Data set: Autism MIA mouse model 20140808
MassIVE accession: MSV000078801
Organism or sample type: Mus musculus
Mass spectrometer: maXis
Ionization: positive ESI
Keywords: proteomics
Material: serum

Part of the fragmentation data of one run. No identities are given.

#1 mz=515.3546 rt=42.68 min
strong (>30%): 206.1064 259.2988 379.2763 380.2833 513.3202 513.3542 515.3568
medium (5-30%): 134.9990 152.1976 158.9958 184.0714 235.1476 248.9969 268.0487 325.0615 432.9279 445.2904 466.2384 482.3472 511.2185 513.4013 513.4734

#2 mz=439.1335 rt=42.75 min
strong (>30%): 96.0762 116.0595 140.1436 166.0270 170.0973 172.1078 184.0766 204.1014 246.2962 253.1556 287.0349 315.1640 336.7805 369.3714 370.2777 373.2528 409.6577 425.1596 436.3392 437.2230 437.2459 439.1287

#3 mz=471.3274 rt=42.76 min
strong (>30%): 471.3322
medium (5-30%): 173.0169 202.1177 240.2208 265.9495 287.2966 301.2572 333.1521 379.2853 383.0393 391.2829 399.6501 418.2343 425.3277 438.2894 438.7891 442.3994 444.0111 469.0975 469.3032 469.3398 469.3861

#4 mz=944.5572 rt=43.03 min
strong (>30%): 625.5201 749.5063 808.5775 809.5986 876.5588 944.5532
medium (5-30%): 146.9794 452.2705 559.4543 603.5240 624.5507 626.5229 693.4984 750.5134 810.5814 817.4830 838.2473 877.5672 911.5750 941.5289 941.6309 942.6091

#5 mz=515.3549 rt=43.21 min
strong (>30%): 515.3487
medium (5-30%): 204.8009 269.7571 282.1165 298.2141 330.2696 383.7364 402.8487 444.9210 446.2684 468.3056 501.3795 512.3563 513.3958 513.4506
weak (<5%): 349.1607 463.9611

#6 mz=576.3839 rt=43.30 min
strong (>30%): 576.3841
medium (5-30%): 96.9965 104.1108 105.1125 133.0790 146.9833 164.9205 184.0749 187.1162 253.1591 279.1786 301.2092 306.6760 496.8176 506.6654 515.3102 549.3786 553.0246 563.8651 573.8672 574.1075 574.3817

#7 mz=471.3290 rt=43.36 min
strong (>30%): 471.3278
medium (5-30%): 216.2748 226.0235 242.7955 270.9871 274.1748 360.1065 405.2597 468.0829 469.3249 469.3614

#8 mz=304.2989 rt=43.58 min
strong (>30%): 304.3008
medium (5-30%): 91.0435 167.1311 211.2427 212.2425 213.2402 248.9003 253.0363 287.7157 290.1831 302.1977
weak (<5%): 212.9426 236.1249

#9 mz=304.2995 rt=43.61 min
strong (>30%): 304.3013
medium (5-30%): 91.0473 141.0117 172.1137 203.9828 212.2417 213.2299 217.1971 301.8210 302.0836
weak (<5%): 237.9618

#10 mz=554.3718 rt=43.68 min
strong (>30%): 184.0774 552.4009 554.3730
medium (5-30%): 104.1045 137.1333 185.1006 186.0791 199.0442 257.1364 301.1514 327.1918 388.2303 390.2585 401.8768 513.3082 534.3818 543.3380 550.6486 551.3954 551.8718 552.3344 552.6990

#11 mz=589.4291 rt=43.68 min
strong (>30%): 589.4280
medium (5-30%): 173.0908 177.1102 189.1568 191.1695 230.1531 235.8226 268.1667 321.8724 326.6956 329.1947 342.9513 350.8880 410.0176 441.9245 446.2741 467.3138 554.3690 586.4891 586.7106 587.0526 587.4090

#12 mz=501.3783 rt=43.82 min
strong (>30%): 501.3774
medium (5-30%): 121.0593 195.0600 226.9522 229.1524 245.0472 305.1742 315.2780 334.3956 349.4143 360.3897 361.2698 376.9974 410.8189 456.2423 477.3000 487.1201 499.3839
weak (<5%): 73.9537 175.9908 470.4738 496.0344

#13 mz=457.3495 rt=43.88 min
strong (>30%): 457.3497
medium (5-30%): 217.0764 273.1546 325.2192 413.2842 449.7408 452.4944 455.3369
weak (<5%): 395.2937

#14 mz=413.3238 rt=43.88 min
strong (>30%): 413.3224
medium (5-30%): 247.1647 297.2741 298.8739 343.1859 411.2885
weak (<5%): 397.7645

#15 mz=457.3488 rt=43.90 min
strong (>30%): 457.3515
medium (5-30%): 184.0744 184.1500 249.1857 352.2523 354.0983 392.2286 400.2517 411.2462 414.2599 419.4768 423.4406 455.3125 455.3531
weak (<5%): 203.1287 205.2456 285.9038 381.2213

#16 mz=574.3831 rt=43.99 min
strong (>30%): 129.0860 157.1259 173.1191 178.1151 184.0822 187.1216 231.1580 259.1580 278.1761 280.1995 383.7210 415.9201 427.2536 509.8347 511.3444 515.3061 516.3184 525.3693 541.3498 548.3397 572.3550 574.3872

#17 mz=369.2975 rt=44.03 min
strong (>30%): 369.2986
medium (5-30%): 133.0081 147.1115 162.1330 164.1470 164.8662 166.9819 172.8813 184.0716 209.1754 218.1650 260.0490 265.2566 300.9577 323.7761 324.3775 325.3361 339.1793 362.2112 367.1808 367.2581
weak (<5%): 311.9009

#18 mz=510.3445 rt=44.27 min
strong (>30%): 510.3510
medium (5-30%): 142.9423 142.9486 202.0557 232.1204 341.2989 417.2391 460.3406 468.2844 474.2932 481.2735 505.1536 508.3586 508.5783

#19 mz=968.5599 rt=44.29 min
strong (>30%): 649.5165 650.5208 652.5031 808.6036 809.5507 832.5845 833.5854 834.5750 901.5739 925.5748
medium (5-30%): 146.9831 184.0711 643.9805 773.5079 774.4999 797.5222 799.4945 811.6284 834.5872 879.5618 935.8267 963.4556

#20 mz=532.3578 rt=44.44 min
strong (>30%): 195.0069 283.2669 453.2903 500.0275 518.3561 529.3795 530.3447 532.3604
medium (5-30%): 266.3100 274.0330 285.1710 431.2624 460.9555 484.3760 484.8794 493.4596 524.7681 526.7104 528.2677 529.7678 530.2485 530.3848

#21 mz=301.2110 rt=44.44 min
strong (>30%): 110.9046 216.2366 246.1375 283.1230 283.2334 301.2104
medium (5-30%): 241.9471 296.1235 299.1526

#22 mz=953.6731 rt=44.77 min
strong (>30%): 953.6730
medium (5-30%): 103.0778 192.8528 203.1825 244.1732 246.1502 311.1990 444.6829 478.3256 514.3307 533.3212 541.3229 645.4879 649.5490 654.4384 808.6256 819.5398 827.5172 828.5650 829.5538 901.5479 950.1467

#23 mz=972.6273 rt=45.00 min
strong (>30%): 125.0962 261.2241 275.2163 310.1442 488.2530 503.2526 565.3545 681.4171 687.0867 769.4786 770.4672 774.5611 808.5874 809.5793 810.5908 811.5981 828.5421 829.5468 830.5921 968.5992 969.6348 970.6829

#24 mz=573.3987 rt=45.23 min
strong (>30%): 570.4335 573.3912
medium (5-30%): 159.1464 161.0737 195.1430 249.1760 292.7286 296.2296 313.2647 317.1976 331.0003 419.7573 422.2584 440.2948 451.5267 459.9613 478.3208 516.3254 528.3958 568.5117 569.4034 571.4170

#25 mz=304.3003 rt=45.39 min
strong (>30%): 234.9646 304.3004
medium (5-30%): 138.8591 180.9953 212.2462 213.2381 262.2465
weak (<5%): 104.0186

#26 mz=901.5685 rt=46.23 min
strong (>30%): 345.2264 415.2719 646.5140 647.5197 649.5296 770.4810 771.4739 771.5138 773.5073 829.5359 830.5628 831.5635 832.5703 833.5834 836.6049 897.5458 898.5494 899.5612 901.5723
medium (5-30%): 709.4481 769.4764 828.5591

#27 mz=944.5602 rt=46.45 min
strong (>30%): 146.9832 184.0905 226.9551 261.2174 338.2022 605.5560 645.4842 719.4805 795.4970 808.5839 809.5770 811.5837 829.5519 830.5857 832.7074 854.5706 875.5806 876.5927 878.5898 896.5650 923.5584 944.5721

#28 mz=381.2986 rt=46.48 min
strong (>30%): 145.9440 362.2449 381.2960
medium (5-30%): 142.9424 219.0939 283.2668 297.1097 315.2315 316.2455 338.2604 372.2859 372.7809 378.3337 379.1967 379.2703 379.7894

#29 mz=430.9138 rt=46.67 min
strong (>30%): 158.9666 226.9507
medium (5-30%): 73.9450 229.9475 248.1162 277.2816 362.9153 365.3437 381.4228 389.2135 389.2920 394.0457 424.2507 428.1464 428.3173 428.3503 429.3083

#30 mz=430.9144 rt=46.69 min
strong (>30%): 226.9482 363.2295 428.3646 429.3363
medium (5-30%): 158.9608 159.9626 170.9050 226.9839 227.9525 235.1263 265.0750 294.9337 295.9454 331.1593 359.7438 365.2066 367.2081 428.3374 429.2576

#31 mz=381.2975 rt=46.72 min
strong (>30%): 242.9289 356.7937 381.3000
medium (5-30%): 224.8593 311.1150 313.3285 353.2195 359.7105

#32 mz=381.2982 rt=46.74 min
strong (>30%): 381.2999
medium (5-30%): 228.9567 282.0303 362.2417

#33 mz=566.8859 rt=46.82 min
strong (>30%): 125.0136 142.9399 158.9642 159.9726 226.9538 230.1432 230.9373 264.2758 265.9820 294.9509 304.1461 362.9271 375.2341 429.8797 430.9104 430.9295 432.9153 501.2237 525.1183 547.0272 562.8688 564.1953

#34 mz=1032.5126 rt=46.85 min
strong (>30%): 362.9232 430.9242 689.4442 769.4705 782.5641 828.5286 829.5423 858.0413
medium (5-30%): 174.9424 265.9728 310.9219 325.1193 478.3080 603.5808 645.4908 757.5707 828.6442 830.5591 898.5248 902.7242 938.4573 966.6069

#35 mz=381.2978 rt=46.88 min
strong (>30%): 381.2933
medium (5-30%): 143.0087 178.1600 184.0684 199.0143 226.9486 238.2646 242.9187 243.9363 264.2820 293.1739 293.8961 305.3468 313.1655 340.3990 378.3486 379.1878 379.3394
weak (<5%): 250.9646

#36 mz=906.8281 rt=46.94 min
strong (>30%): 226.9509 362.9288 634.8929 725.5613 770.5009 770.8459 903.6746
medium (5-30%): 134.8719 158.9640 246.2028 294.9370 340.8325 430.9111 430.9248 566.8940 697.4670 783.5475 824.5412 833.5959 834.6469 847.5240 850.5484

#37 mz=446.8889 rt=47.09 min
strong (>30%): 226.9549 242.9213 381.2961
medium (5-30%): 106.9513 137.8278 174.9528 176.9336 244.9192 302.6986 309.1955 311.1216 312.9691 382.2998 385.1677 403.2763 444.3597 445.1816
weak (<5%): 403.6997

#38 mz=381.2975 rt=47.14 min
strong (>30%): 381.2939
medium (5-30%): 104.9188 106.9449 174.9341 175.9613 200.2450 226.9567 242.9244 243.9364 258.7097 315.2382 316.0931 338.2710 339.1932 365.1112 379.3395

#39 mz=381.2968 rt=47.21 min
strong (>30%): 381.2985
medium (5-30%): 106.9537 108.9489 158.9621 165.9604 174.9346 176.9386 184.1171 222.8416 242.9251 243.9396 244.9375 275.0836 283.8290 311.1211 315.2417 329.1502 339.1530 340.1571 373.2183 377.9273 378.2444

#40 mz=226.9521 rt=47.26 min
strong (>30%): 158.9635 210.1221
medium (5-30%): 90.9804 146.0756 175.0994 197.1110 199.1374 225.1393

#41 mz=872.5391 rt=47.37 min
strong (>30%): 146.9807 162.9607 226.9526 291.1157 321.8654 378.9056 604.5382 621.4970 724.4944 732.4391 749.5200 778.5604 782.5585 802.5433 806.5754 808.5826 809.5550 824.5469 846.5306 870.5822 872.5490
medium (5-30%): 667.5627

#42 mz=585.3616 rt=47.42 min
strong (>30%): 101.0626 174.9456 208.1608 226.9538 256.0077 305.6909 311.9237 323.2066 387.2575 446.8918 447.8853 465.2893 513.9774 543.0019 548.3203 569.8530 571.9738 574.1807 578.6252 581.8487 582.3812 583.3953

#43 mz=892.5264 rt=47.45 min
strong (>30%): 146.9784 184.0772 226.9530 235.1237 430.9286 465.2180 505.2163 623.5086 625.4913 645.4969 698.4897 725.5579 756.5472 769.4701 770.8649 782.5859 783.5828 808.5639 824.5371 825.5479 828.5610 889.5667

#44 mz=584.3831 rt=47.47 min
strong (>30%): 158.9631 226.9526 379.9070 584.3825
medium (5-30%): 90.9754 135.0059 164.9202 166.9169 179.1096 230.1532 243.1370 265.9669 315.2361 333.2118 375.2511 378.9029 446.8835 447.0393 452.3735 549.3759 565.1238 574.2122

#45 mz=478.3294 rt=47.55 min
strong (>30%): 104.1041 215.1332 250.0876 280.1270 291.1310 367.1993 370.8495 400.2322 404.8466 411.8033 420.8689 426.8193 429.4402 432.8448 434.8538 436.7646 443.7740 444.4487 445.7786 451.2066 455.8265 476.3385

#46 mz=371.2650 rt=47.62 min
strong (>30%): 161.1348 180.9571 200.9632 214.9215 229.9742 235.1352 255.0575 299.9299 302.8227 304.9255 308.8944 319.1266 320.1575 324.8856 326.8849 328.4002 329.9033 332.2165 335.7013 349.8732 369.3515 371.2601

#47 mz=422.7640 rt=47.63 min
strong (>30%): 136.9339 228.9843 339.2238 343.1981 367.1932 368.1927 399.7675 421.2287
medium (5-30%): 163.0162 165.0344 172.9498 213.9719 239.9990 266.2544 275.1067 363.2191 367.0059 369.1308 369.6543 385.2740 389.0168 400.2745

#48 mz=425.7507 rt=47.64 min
strong (>30%): 154.9435 162.9430 172.8521 195.9726 214.9778 260.0002 266.9686 294.9709 295.1383 305.2433 316.2132 318.3880 343.1961 354.2917 361.2044 367.1958 368.1959 371.2526 374.3655 385.7838 395.7717 423.2591

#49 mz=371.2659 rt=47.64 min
strong (>30%): 60.0908 93.0693 95.0809 130.9154 162.9526 198.9711 244.9592 248.1470 251.1159 259.2458 265.8975 302.8295 318.8778 320.1965 330.1248 331.8721 333.3735 338.3952 361.2648 369.2567 369.3473 371.2666

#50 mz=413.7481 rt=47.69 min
strong (>30%): 163.0126 191.1962 210.9646 210.9848 223.9590 239.1618 298.0834 298.1864 315.1922 319.1929 337.2052 338.2047 340.2230 343.2003 359.8867 371.2666 371.7672 372.2719 380.3665 386.8156 389.2363 397.1060

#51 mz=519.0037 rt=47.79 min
strong (>30%): 310.8900 313.9055 357.6989 402.8131 402.8410 439.1855 455.8041 463.2336 467.8057 475.7192 484.4765 485.2121 487.2027 489.4876 498.4815 505.2119 508.0075 516.5059
medium (5-30%): 370.9749 480.1881 491.2313 494.2460

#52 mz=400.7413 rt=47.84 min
strong (>30%): 143.0851 229.9746 272.8788 274.9917 315.8581 329.9918 331.2283 331.6663 334.1261 335.1790 339.2297 339.8643 340.8805 342.8511 356.8740 370.2707 372.0175 377.3753 379.9174 380.8956 382.8804 383.3591

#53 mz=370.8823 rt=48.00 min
strong (>30%): 109.1002 149.1442 161.0964 162.9446 198.9670 215.1705 246.8835 259.2477 264.2953 265.3146 276.8842 281.9096 286.8725 297.7852 317.8636 327.9539 336.8705 342.8914 347.8717 352.8752 354.8910 369.3539

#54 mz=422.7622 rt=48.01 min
strong (>30%): 181.0248 184.0746 213.9763 222.0173 223.9563 304.3474 327.2125 331.2208 342.7809 343.1919 367.1953 368.2007 369.1846 369.2116 375.0179 377.3133 382.7285 389.0289 390.3596 395.8237 414.1822 420.2094

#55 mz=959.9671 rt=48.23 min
strong (>30%): 959.9586
medium (5-30%): 258.1411 289.1706 312.1569 449.2097 545.2385 614.0353 647.3100 667.2266 671.5636 744.7036 766.0772 771.7675 774.6925 801.0975 801.2833 821.1902 831.6854 852.0688 878.5770 919.3540 957.9714

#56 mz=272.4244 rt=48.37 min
strong (>30%): 111.0345 156.9143 158.9258 173.9286 179.0001 182.1987 182.9887 186.9152 190.9540 192.9411 201.8892 204.9521 209.9497 210.9362 214.9083 216.9397 226.1461 230.9226 232.9275 234.9488 251.9112 257.9669

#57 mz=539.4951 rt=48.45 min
strong (>30%): 498.4945 509.9965
medium (5-30%): 170.9754 250.9968 395.4761 410.8549 479.4699 480.4984 480.8424 482.8502 489.4797 497.8337 499.0104 507.5054 508.0018 508.1351 510.0509 510.5024 510.9890 516.0817 519.0081 519.5024

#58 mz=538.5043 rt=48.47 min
strong (>30%): 442.4881 454.9418 480.4821 489.4911 498.4924 507.5034 519.0010
medium (5-30%): 169.9628 341.9423 347.9286 350.9357 387.8495 407.3596 457.1766 464.3344 478.6688 498.9910 499.4363 507.5703 509.9967 510.4818 519.2031

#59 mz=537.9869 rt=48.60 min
strong (>30%): 498.4890 507.5050 510.0009
medium (5-30%): 175.9986 352.8867 397.2574 414.8020 421.1805 427.7598 446.8601 452.0255 453.2863 455.4521 469.8395 480.4735 481.8587 499.0002 502.5029 507.9959 514.6822 514.8897 519.0192

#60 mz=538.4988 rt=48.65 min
strong (>30%): 498.4912 507.4990
medium (5-30%): 184.0716 369.3492 386.9886 413.9174 433.9494 443.5177 453.7351 459.4499 465.8765 480.4793 480.9757 489.8136 498.5526 499.5387 504.9530 506.5405 507.5659 507.9919 510.0109 516.5198

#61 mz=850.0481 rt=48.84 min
strong (>30%): 531.9714 675.9664 807.9995 809.0201 850.0416
medium (5-30%): 201.1354 428.3437 597.6642 608.6421 619.7447 663.7028 695.9854 708.7434 714.2277 741.1159 743.6732 774.7148 790.6638 800.6813 809.0006 809.1773 823.8765

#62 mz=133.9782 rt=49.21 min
strong (>30%): 88.9515 106.9637 115.9687 122.9944 124.9731 133.9751
medium (5-30%): 129.0839

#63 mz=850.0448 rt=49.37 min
strong (>30%): 426.0507 670.6731 739.7097 807.9954 850.0479
medium (5-30%): 560.7395 562.8038 620.7307 676.7219 702.8222 704.7159 733.2126 761.8570 770.1395 772.6524 795.7886 800.7044 808.9800 809.0648 809.1384 809.9984 837.1660
